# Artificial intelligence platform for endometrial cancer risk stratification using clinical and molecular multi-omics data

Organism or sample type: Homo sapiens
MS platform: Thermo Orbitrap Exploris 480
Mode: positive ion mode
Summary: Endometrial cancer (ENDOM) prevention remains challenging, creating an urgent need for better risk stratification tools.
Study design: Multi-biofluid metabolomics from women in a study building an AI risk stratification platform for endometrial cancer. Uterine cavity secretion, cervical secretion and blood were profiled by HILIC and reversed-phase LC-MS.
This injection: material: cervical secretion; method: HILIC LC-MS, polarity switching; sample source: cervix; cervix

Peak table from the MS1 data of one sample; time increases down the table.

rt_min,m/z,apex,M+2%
5.37,175.054,4.0e5,-
5.37,752.391,3.5e5,-
5.38,843.869,3.9e6,-
5.38,489.246,2.7e6,-
5.38,239.100,2.7e6,-
5.38,938.966,1.8e6,-
5.38,229.119,1.1e6,-
5.38,332.122,9.4e5,-
5.38,363.090,8.8e5,-
5.38,255.075,8.0e5,-
5.38,339.164,6.4e5,-
5.38,146.081,6.0e5,-
5.38,263.074,5.4e5,-
5.38,82.065,4.7e5,-
5.38,425.250,3.7e5,-
5.38,175.108,3.7e5,-
5.38,387.272,3.5e5,-
5.39,511.229,4.2e5,-
5.39,281.125,3.5e5,-
5.39,222.149,3.1e5,-
5.40,561.190,1.5e6,-
5.40,276.127,4.9e5,-
5.40,123.055,4.9e5,-
5.40,239.114,4.6e5,-
5.40,279.228,4.1e5,-
5.40,100.076,4.1e5,-
5.40,101.071,3.7e5,-
5.40,308.158,3.4e5,-
5.42,859.843,3.7e6,10
5.42,838.914,2.2e6,-
5.42,228.134,1.7e6,-
5.42,254.112,1.2e6,-
5.42,141.066,9.4e5,-
5.42,244.112,9.2e5,-
5.42,577.165,6.5e5,-
5.42,276.181,6.0e5,-
5.42,150.112,4.6e5,-
5.42,270.085,4.6e5,-
5.42,211.069,4.3e5,-
5.42,539.208,3.7e5,-
5.42,120.048,3.2e5,-
5.43,191.103,1.1e6,-
5.43,200.122,9.1e5,-
5.43,332.956,4.1e5,-
5.43,164.092,4.0e5,-
5.43,298.138,3.4e5,-
5.43,137.065,3.4e5,-
5.43,981.609,3.3e5,-
5.44,232.129,1.3e6,-
5.44,85.028,1.2e6,-
5.44,245.125,9.9e5,-
5.44,323.254,8.0e5,-
5.44,186.074,5.4e5,-
5.44,299.078,3.8e5,-
5.44,297.154,3.8e5,-
5.44,197.053,3.5e5,-
5.45,277.097,7.7e5,-
5.45,111.055,7.1e5,-
5.45,356.193,5.8e5,-
5.45,590.375,3.6e5,-
5.46,169.986,1.3e6,-
5.46,198.087,8.4e5,-
5.46,315.053,8.0e5,-
5.46,293.101,7.2e5,-
5.46,316.983,6.9e5,-
5.46,990.868,6.5e5,-
5.46,479.953,4.3e5,-
5.46,810.505,3.7e5,-
5.46,133.061,3.6e5,-
5.46,546.349,3.4e5,-
5.46,200.103,3.2e5,-
5.47,110.071,7.2e5,-
5.47,162.112,6.8e5,-
5.48,262.202,1.2e6,-
5.48,156.077,7.8e5,-
5.48,247.177,6.8e5,-
5.48,463.979,6.5e5,-
5.48,207.131,4.1e5,-
5.48,626.950,4.1e5,-
5.48,188.176,3.9e5,-
5.48,1006.841,3.6e5,-
5.48,943.585,3.5e5,-
5.48,938.581,3.3e5,-
5.48,301.210,3.2e5,-
5.48,898.561,3.2e5,-
5.49,277.127,1.2e6,-
5.49,936.951,1.0e6,-
5.49,530.329,7.4e5,-
5.49,185.960,5.2e5,-
5.49,522.143,5.1e5,-
5.49,884.550,3.9e5,-
5.49,90.091,3.4e5,-
5.49,226.105,3.3e5,-
5.49,916.736,3.1e5,-
5.50,221.113,1.9e6,-
5.50,538.139,5.2e5,-
5.50,987.609,4.9e5,-
5.52,184.072,1.1e6,-
5.52,538.116,3.8e5,-
5.52,128.101,3.4e5,-
5.53,204.113,3.3e6,-
5.53,206.127,2.8e6,-
5.53,554.112,4.5e5,-
5.53,305.085,3.2e5,-
5.54,205.120,1.7e6,-
5.54,174.033,1.0e6,-
5.54,204.107,9.1e5,-
5.54,203.103,7.0e5,-
5.54,1048.648,5.6e5,-
5.54,990.613,4.9e5,-
5.54,176.128,3.8e5,-
5.54,117.068,3.7e5,-
5.54,908.375,3.4e5,-
5.54,781.487,3.2e5,-
5.55,387.271,5.3e5,-
5.55,892.402,5.2e5,-
5.55,524.130,5.0e5,-
5.56,247.093,9.1e5,-
5.56,116.076,4.4e5,-
5.56,116.067,4.2e5,-
5.56,970.601,3.2e5,-
5.57,117.074,4.4e6,-
5.57,81.045,3.3e5,-
5.57,379.064,3.1e5,-
5.58,523.127,2.3e6,-
5.58,539.101,2.1e6,-
5.58,177.087,5.1e5,-
5.58,116.065,4.5e5,-
5.58,127.050,4.4e5,-
5.59,322.187,1.1e6,-
5.59,379.121,9.8e5,-
5.59,74.060,3.9e5,-
5.59,104.082,3.6e5,-
5.60,188.128,1.2e6,-
5.60,310.176,4.1e5,-
5.60,517.117,3.7e5,-
5.62,114.091,1.1e6,-
5.63,161.092,2.1e6,-
5.63,174.124,5.9e5,-
5.63,540.104,4.3e5,-
5.63,502.323,4.1e5,-
5.64,88.076,3.4e6,-
5.64,300.121,2.8e6,-
5.64,322.103,1.3e6,-
5.64,213.123,6.3e5,-
5.65,326.182,1.1e6,-
5.65,174.113,9.4e5,-
5.65,349.190,5.2e5,-
5.65,125.071,3.3e5,-
5.66,796.498,4.6e5,-
5.66,191.103,4.5e5,-
5.66,361.198,4.0e5,-
5.68,186.113,4.3e5,-
5.69,338.077,1.1e6,-
5.69,124.087,6.9e5,-
5.69,113.090,4.9e5,-
5.69,200.085,3.1e5,-
5.70,277.089,5.5e5,-
5.70,130.050,3.1e5,-
5.72,269.125,5.6e5,-
5.73,318.177,3.8e5,-
5.73,314.075,3.2e5,-
5.73,206.023,3.2e5,-
5.74,131.101,1.1e6,-
5.74,266.056,6.4e5,-
5.74,267.109,4.1e5,-
5.75,99.092,2.2e6,-
5.75,298.101,8.4e5,-
5.75,511.106,5.8e5,-
5.75,276.119,3.6e5,-
5.76,208.170,1.6e6,-
5.76,98.071,1.3e6,-
5.76,226.119,1.2e6,-
5.76,227.103,1.1e6,-
5.76,495.132,9.5e5,-
5.76,257.113,6.4e5,-
5.76,695.882,4.9e5,-
5.76,244.130,3.8e5,-
5.76,189.087,3.6e5,-
5.76,261.127,3.4e5,-
5.77,268.052,4.5e6,11
5.77,186.106,3.8e6,-
5.77,252.078,2.4e6,-
5.77,479.151,1.0e6,-
5.77,207.098,8.9e5,-
5.77,124.039,4.9e5,-
5.77,288.102,3.9e5,-
5.77,245.083,3.6e5,-
5.77,266.112,3.4e5,-
5.78,163.116,8.4e5,-
5.78,271.104,3.3e5,-
5.78,722.453,3.1e5,-
5.79,74.097,5.0e5,-
5.79,97.076,4.0e5,-
5.79,245.075,3.4e5,-
5.80,318.095,1.3e6,-
5.80,169.134,1.1e6,-
5.80,502.106,7.8e5,-
5.80,71.060,5.2e5,-
5.82,161.129,1.4e6,-
